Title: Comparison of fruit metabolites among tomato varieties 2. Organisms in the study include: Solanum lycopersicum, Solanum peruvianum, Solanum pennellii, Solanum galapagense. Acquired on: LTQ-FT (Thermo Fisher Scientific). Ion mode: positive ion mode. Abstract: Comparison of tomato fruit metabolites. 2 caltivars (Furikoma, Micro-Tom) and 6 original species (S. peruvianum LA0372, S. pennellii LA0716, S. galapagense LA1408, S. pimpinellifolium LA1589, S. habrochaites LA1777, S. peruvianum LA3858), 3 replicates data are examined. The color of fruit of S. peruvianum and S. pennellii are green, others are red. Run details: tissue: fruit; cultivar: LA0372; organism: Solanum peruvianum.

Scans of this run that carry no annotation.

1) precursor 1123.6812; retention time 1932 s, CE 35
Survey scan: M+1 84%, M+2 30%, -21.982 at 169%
864.5369(3)|994.6018(2)|995.5398(7)|1038.6216(5)|1062.8093(3)|1065.7585(36)|1066.6624(100)|1067.6565(4)|
1096.7097(3)|1105.8135(7)|1106.6486(26)

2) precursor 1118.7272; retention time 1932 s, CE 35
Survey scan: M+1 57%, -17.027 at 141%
442.2294(39)|476.5642(37)|502.4144(20)|666.5759(18)|681.0754(12)|698.4710(27)|705.1728(4)|721.4849(17)|
779.2072(11)|794.1224(56)|884.6125(17)|920.2335(10)|938.5536(26)|956.2765(100)|982.2705(34)|1040.6420(12)|
1071.9849(66)|1092.0686(21)|1100.6716(23)

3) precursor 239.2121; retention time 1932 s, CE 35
80.9592(4)|89.0591(4)|104.9143(7)|109.1090(7)|131.0594(73)|141.1145(50)|163.1785(7)|165.1476(12)|
167.0649(6)|174.9588(7)|177.1021(37)|179.1893(35)|183.0488(9)|197.0019(21)|197.9631(31)|202.0743(7)|
203.1109(80)|204.1705(10)|207.2414(8)|208.2046(21)|211.0961(100)|212.1091(15)|222.2426(22)|230.0645(14)

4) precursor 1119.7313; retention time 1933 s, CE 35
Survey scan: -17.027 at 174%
665.9662(21)|667.6903(11)|674.6440(17)|708.7426(12)|777.3176(9)|795.4106(59)|809.2181(6)|956.1083(8)|
957.2722(100)|987.7312(10)|1083.5184(19)

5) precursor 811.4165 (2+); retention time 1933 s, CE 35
308.2623(2)|666.1999(14)|667.0923(3)|671.5615(2)|680.2259(46)|681.0003(16)|722.3486(3)|723.0439(12)|
728.0605(8)|736.4094(18)|737.0469(100)|737.9039(5)|788.4834(24)|793.6968(11)|794.5275(3)|802.1395(4)|
994.3940(3)|995.4555(3)|1065.4320(5)|1066.4551(7)|1067.4017(3)|1164.5417(9)|1165.5657(15)|1166.5291(6)|
1221.5292(4)|1222.5247(7)|1223.6149(3)

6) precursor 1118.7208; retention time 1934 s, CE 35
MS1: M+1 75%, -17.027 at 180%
393.2943(9)|606.2090(5)|648.3727(14)|725.7603(15)|742.1251(11)|794.8328(27)|826.1895(30)|837.0194(18)|
909.2418(18)|925.2806(24)|956.3845(100)|1026.5135(14)|1046.3370(23)|1058.8754(21)|1060.6936(29)|1100.4692(9)

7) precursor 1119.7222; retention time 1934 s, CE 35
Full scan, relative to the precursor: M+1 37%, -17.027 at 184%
665.2733(100)|706.2880(18)|794.9612(77)|795.7303(88)|933.8235(18)|943.2998(14)|956.9474(93)|1006.4949(29)|
1055.1112(53)|1075.4028(80)|1102.6827(66)|1105.3425(80)

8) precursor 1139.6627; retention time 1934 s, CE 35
1010.5568(4)|1053.4803(4)|1081.5540(100)|1082.5392(4)|1111.6702(2)|1121.6044(41)

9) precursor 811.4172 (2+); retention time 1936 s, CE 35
308.2403(2)|666.5842(10)|680.2088(47)|680.9436(21)|722.9415(14)|728.3491(9)|736.7817(100)|737.5273(36)|
788.3352(16)|789.1076(9)|793.6013(8)|802.2402(4)|995.3504(5)|1065.3425(4)|1066.5084(6)|1164.5107(8)|
1165.5104(17)|1166.5764(7)|1221.7316(3)|1222.5719(6)|1223.4695(3)

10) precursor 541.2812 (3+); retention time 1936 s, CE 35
491.3333(11)|497.7568(3)|509.6806(8)|525.5538(6)|582.7870(2)|679.7806(2)|736.5730(100)

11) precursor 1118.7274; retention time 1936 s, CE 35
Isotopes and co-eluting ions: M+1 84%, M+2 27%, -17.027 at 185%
515.3612(26)|521.3487(22)|665.0620(37)|705.5906(15)|794.4797(77)|867.7024(7)|920.4628(16)|955.7457(5)|
956.6154(53)|1100.5560(100)

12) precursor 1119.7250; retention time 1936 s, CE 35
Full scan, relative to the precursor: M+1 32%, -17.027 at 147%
396.2855(32)|603.7268(16)|706.5789(24)|777.2946(27)|794.9052(59)|795.5291(75)|868.3583(29)|891.5134(17)|
895.3823(12)|957.3387(100)|1029.3901(16)|1033.2526(45)|1041.7100(24)

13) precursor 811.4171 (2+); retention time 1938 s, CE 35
308.3067(3)|665.8128(4)|666.5152(10)|680.0035(20)|680.6529(42)|722.8692(13)|723.4710(2)|727.7485(4)|
728.7573(3)|736.4225(23)|737.0748(100)|788.5214(20)|793.3736(4)|794.0812(4)|802.0742(3)|994.3953(3)|
995.5063(3)|1065.5597(4)|1066.4746(7)|1164.4977(9)|1165.5165(17)|1166.4763(5)|1221.4657(3)|1222.5222(7)|
1223.5620(3)

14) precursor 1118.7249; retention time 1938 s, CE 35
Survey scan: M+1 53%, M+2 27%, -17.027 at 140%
391.3574(20)|455.2021(20)|681.0527(53)|746.5095(35)|908.5679(16)|924.6421(35)|1060.5284(35)|1100.2212(100)

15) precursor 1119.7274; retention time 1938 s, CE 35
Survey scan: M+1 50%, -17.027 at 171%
447.4125(34)|640.1850(24)|795.3553(100)|920.2710(18)|957.3081(76)|1075.7433(29)|1077.1826(10)

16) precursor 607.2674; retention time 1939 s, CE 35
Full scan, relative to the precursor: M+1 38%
363.2141(8)|395.2238(100)|396.2977(9)|575.2073(3)

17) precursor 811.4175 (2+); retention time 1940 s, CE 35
666.4684(11)|671.5776(3)|680.2448(41)|681.0240(12)|722.8431(13)|723.7172(4)|727.6916(3)|736.3336(10)|
737.1091(100)|788.3112(15)|788.9643(7)|793.6093(9)|802.0393(3)|995.3474(2)|1065.4395(3)|1066.4622(7)|
1164.4685(7)|1165.5280(19)|1166.5430(5)|1221.4087(2)|1222.5420(6)|1223.6021(3)

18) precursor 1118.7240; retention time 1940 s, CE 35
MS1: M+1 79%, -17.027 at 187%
498.4269(25)|598.3022(19)|663.4320(29)|666.9949(14)|794.2323(77)|795.5212(7)|814.4908(30)|908.7734(100)|
1055.7484(39)|1083.5569(29)|1100.6627(27)|1104.9706(13)

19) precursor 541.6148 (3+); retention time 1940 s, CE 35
491.5562(9)|498.1854(3)|509.9774(8)|525.7184(4)|526.3356(2)|583.1667(2)|680.1319(4)|736.8754(100)

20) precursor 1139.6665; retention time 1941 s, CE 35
1010.4844(4)|1053.6871(2)|1081.5311(100)|1082.6085(4)|1111.6084(3)|1121.5798(37)|1122.5623(2)

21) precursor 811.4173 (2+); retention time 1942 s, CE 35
308.1151(2)|666.1893(10)|666.9446(3)|680.2428(42)|681.0714(13)|723.0659(10)|728.1230(4)|736.9068(100)|
737.8917(3)|788.5191(19)|793.6089(8)|794.3756(3)|802.0073(4)|995.4241(3)|1065.4946(4)|1066.4701(7)|
1164.6843(9)|1165.5090(13)|1166.4351(5)|1221.7507(3)|1222.6196(6)

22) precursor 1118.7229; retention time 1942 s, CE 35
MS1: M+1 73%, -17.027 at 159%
483.2881(100)|536.4153(15)|648.3045(42)|681.1476(17)|956.0360(11)|1011.8889(28)|1058.3180(28)|1100.6477(51)

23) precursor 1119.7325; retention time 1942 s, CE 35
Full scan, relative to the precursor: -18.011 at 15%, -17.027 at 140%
485.1945(31)|538.6705(30)|577.5269(14)|674.0355(13)|682.8094(37)|795.1472(100)|796.3553(47)|847.8038(56)|
921.6853(27)|947.4396(56)|957.4424(11)|1030.9741(12)|1075.6132(17)

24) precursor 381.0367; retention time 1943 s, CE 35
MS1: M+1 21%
311.9662(30)|312.9608(100)

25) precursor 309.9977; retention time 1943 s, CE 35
175.0724(3)|177.0829(6)|180.0925(2)|202.0260(10)|204.0805(20)|208.0392(6)|209.1384(5)|210.1581(3)|
211.1857(3)|239.9611(3)|244.0988(28)|245.0290(5)|246.0168(54)|247.1073(8)|267.9342(44)|282.0006(100)|
292.2397(2)

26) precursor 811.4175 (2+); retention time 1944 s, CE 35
308.2429(3)|456.3276(2)|665.6473(2)|666.5266(13)|679.9438(23)|680.5891(54)|722.8338(14)|723.6116(4)|
727.7238(3)|728.4578(2)|736.7662(100)|737.4723(33)|788.5436(29)|793.5739(13)|794.3952(2)|802.1993(4)|
994.4094(3)|995.3857(4)|996.5740(2)|1065.4370(5)|1066.4592(8)|1067.4984(2)|1164.5415(10)|1165.5356(21)|
1166.5341(7)|1221.8524(5)|1222.5427(9)|1223.4308(3)|1359.6752(3)

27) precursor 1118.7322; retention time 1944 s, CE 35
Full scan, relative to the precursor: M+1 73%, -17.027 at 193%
712.5417(29)|854.0856(59)|872.8782(13)|920.5383(55)|937.9137(100)|1003.2812(29)

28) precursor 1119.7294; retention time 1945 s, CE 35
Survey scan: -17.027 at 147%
647.4927(92)|706.1655(100)|795.4093(32)|1035.7207(93)|1075.4564(31)|1101.0334(84)

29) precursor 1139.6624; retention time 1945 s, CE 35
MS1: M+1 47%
1010.5256(3)|1053.5991(3)|1081.5156(100)|1082.4352(4)|1111.6165(3)|1121.5950(39)

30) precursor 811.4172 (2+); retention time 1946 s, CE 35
666.1811(11)|666.8879(2)|679.8293(7)|680.4760(50)|681.4812(5)|722.5170(3)|723.1417(12)|728.0840(8)|
736.3144(13)|736.9729(100)|737.9229(4)|788.5323(19)|793.2319(4)|793.9533(8)|802.1616(4)|994.4490(2)|
995.4189(2)|1065.4242(5)|1066.5159(7)|1164.4825(7)|1165.4962(16)|1166.5092(6)|1221.5583(2)|1222.5272(5)|
1223.6401(3)

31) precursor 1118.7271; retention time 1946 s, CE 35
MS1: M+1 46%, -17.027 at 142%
644.7040(22)|666.6241(34)|769.9695(30)|809.6367(16)|892.3633(36)|956.8763(9)|995.0577(10)|1030.6173(20)|
1058.2166(34)|1074.3767(47)|1090.4702(38)|1100.5228(100)

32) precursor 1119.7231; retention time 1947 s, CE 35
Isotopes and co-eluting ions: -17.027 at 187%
448.5107(21)|619.3048(14)|896.9728(30)|957.3815(28)|1065.4073(53)|1075.1866(100)|1083.1897(21)|1101.2421(65)

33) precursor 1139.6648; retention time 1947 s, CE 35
1010.5669(5)|1053.5946(3)|1081.5197(100)|1082.6414(4)|1111.5325(3)|1121.5897(38)

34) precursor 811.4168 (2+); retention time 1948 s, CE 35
308.1873(3)|665.7560(3)|666.3847(11)|667.1235(2)|671.6077(2)|680.2479(45)|680.9796(15)|722.9553(12)|
728.1552(6)|736.9432(100)|737.9318(4)|788.5241(18)|793.4125(4)|794.0308(6)|801.9787(4)|995.4971(4)|
1065.6470(4)|1066.5544(5)|1067.4861(2)|1164.5848(8)|1165.5271(14)|1166.4583(5)|1221.4351(3)|1222.5485(7)|
1223.5693(3)

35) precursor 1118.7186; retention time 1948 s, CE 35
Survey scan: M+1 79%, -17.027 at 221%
520.3407(29)|646.4973(44)|667.1946(61)|943.2147(100)|956.8574(18)|1003.1821(14)|1100.5708(96)

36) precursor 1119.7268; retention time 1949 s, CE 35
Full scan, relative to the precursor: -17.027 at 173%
597.0155(33)|781.6142(16)|794.0317(14)|957.6852(100)|985.2998(82)|1033.8159(62)|1061.7056(74)|1101.0197(46)

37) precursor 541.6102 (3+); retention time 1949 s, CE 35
491.5752(15)|498.1380(5)|509.8440(11)|525.7726(10)|680.2766(5)|736.7388(100)|737.4760(13)

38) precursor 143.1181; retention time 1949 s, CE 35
101.9200(18)|103.0693(2)|107.0916(5)|115.0732(4)|125.0529(100)|134.0219(3)

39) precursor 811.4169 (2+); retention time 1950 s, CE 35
456.2416(3)|666.3618(17)|680.2109(51)|680.8907(13)|681.5180(2)|722.8203(12)|723.5857(5)|728.0154(6)|
736.7588(100)|737.5033(32)|788.5233(23)|789.5618(2)|793.6078(12)|794.4946(2)|802.3176(3)|994.3890(3)|
995.5230(4)|1065.4944(3)|1066.5491(6)|1067.6053(3)|1164.4316(7)|1165.5371(16)|1166.4763(5)|1221.5942(3)|
1222.5581(7)|1223.5320(4)

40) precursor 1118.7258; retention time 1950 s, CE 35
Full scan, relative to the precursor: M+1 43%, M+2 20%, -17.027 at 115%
633.3794(78)|663.3743(84)|794.0007(27)|808.2635(18)|890.2262(24)|892.3715(15)|956.6594(68)|1060.3271(30)|
1098.5105(100)|1100.5872(29)
